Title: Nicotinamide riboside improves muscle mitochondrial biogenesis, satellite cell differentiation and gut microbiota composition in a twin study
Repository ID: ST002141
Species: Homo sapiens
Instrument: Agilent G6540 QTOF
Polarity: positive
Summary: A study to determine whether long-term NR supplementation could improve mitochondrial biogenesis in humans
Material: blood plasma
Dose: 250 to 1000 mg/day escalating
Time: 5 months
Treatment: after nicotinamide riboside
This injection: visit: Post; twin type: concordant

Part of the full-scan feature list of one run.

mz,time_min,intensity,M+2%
664.457,3.74,9.0e2,-
311.314,3.75,1.0e3,-
282.278,3.75,6.2e2,-
702.537,3.75,5.6e2,-
181.169,3.75,4.2e2,-
454.372,3.75,4.1e2,-
498.401,3.75,4.1e2,-
112.050,3.76,1.0e3,-
571.460,3.76,9.4e2,-
428.383,3.76,6.9e2,-
224.131,3.76,5.5e2,-
111.056,3.76,4.7e2,-
422.345,3.76,4.7e2,-
540.446,3.77,1.9e3,-
282.046,3.77,6.3e2,-
659.513,3.77,4.3e2,-
283.172,3.77,4.2e2,-
333.300,3.78,6.8e2,-
257.222,3.78,6.1e2,-
142.099,3.78,4.3e2,-
172.098,3.78,4.1e2,-
244.093,3.79,1.7e3,-
164.074,3.79,7.3e2,-
300.203,3.79,6.3e2,-
147.048,3.79,4.8e2,-
556.442,3.80,1.9e3,-
672.524,3.80,4.9e2,-
170.853,3.80,4.7e2,-
380.337,3.81,1.7e3,-
395.356,3.81,1.3e3,-
226.160,3.81,1.1e3,-
96.922,3.81,8.1e2,-
210.162,3.81,4.2e2,-
133.105,3.81,4.2e2,-
349.293,3.81,3.7e2,-
570.457,3.82,2.1e3,-
497.423,3.82,7.5e2,-
203.064,3.82,7.1e2,-
237.231,3.82,6.3e2,-
59.060,3.83,5.4e2,-
410.347,3.83,5.0e2,-
224.127,3.84,4.5e2,-
166.084,3.85,9.5e2,-
464.189,3.85,8.0e2,-
280.237,3.85,4.4e2,-
188.140,3.86,1.5e3,-
378.324,3.87,7.7e2,-
175.107,3.88,1.4e3,-
584.472,3.88,9.9e2,-
122.054,3.88,8.7e2,-
206.192,3.88,5.1e2,-
80.948,3.88,4.4e2,-
279.157,3.88,3.8e2,-
614.484,3.89,1.3e3,-
122.096,3.89,1.0e3,-
162.127,3.89,4.5e2,-
229.194,3.89,4.4e2,-
251.156,3.89,4.1e2,-
136.112,3.90,1.2e3,-
464.194,3.90,6.9e2,-
644.494,3.90,6.6e2,-
484.403,3.90,4.1e2,-
428.337,3.91,6.5e2,-
585.477,3.91,5.0e2,-
466.294,3.91,4.1e2,-
483.408,3.92,1.5e3,-
384.347,3.92,1.2e3,-
141.065,3.93,9.4e2,-
200.128,3.93,6.1e2,-
223.153,3.93,4.5e2,-
123.054,3.93,4.4e2,-
512.416,3.94,2.0e3,-
439.382,3.94,1.4e3,-
150.126,3.94,5.8e2,-
153.138,3.94,4.1e2,-
288.290,3.95,1.9e3,-
484.409,3.95,4.7e2,-
199.181,3.95,4.2e2,-
243.207,3.95,3.8e2,-
537.536,3.96,9.6e2,-
378.327,3.96,9.0e2,-
213.197,3.96,6.3e2,-
422.302,3.96,4.6e2,-
157.170,3.96,4.6e2,-
663.454,3.97,1.8e3,-
308.294,3.97,1.5e3,-
276.197,3.97,1.2e3,-
312.326,3.97,8.4e2,-
195.148,3.97,6.1e2,-
203.065,3.97,5.4e2,-
281.090,3.97,4.6e2,-
167.154,3.97,4.5e2,-
392.288,3.97,3.8e2,-
217.118,3.97,3.8e2,-
125.107,3.98,2.1e3,-
496.421,3.98,1.8e3,-
364.341,3.98,1.7e3,-
316.320,3.98,6.2e2,-
89.059,3.98,4.6e2,-
239.149,3.99,1.0e3,-
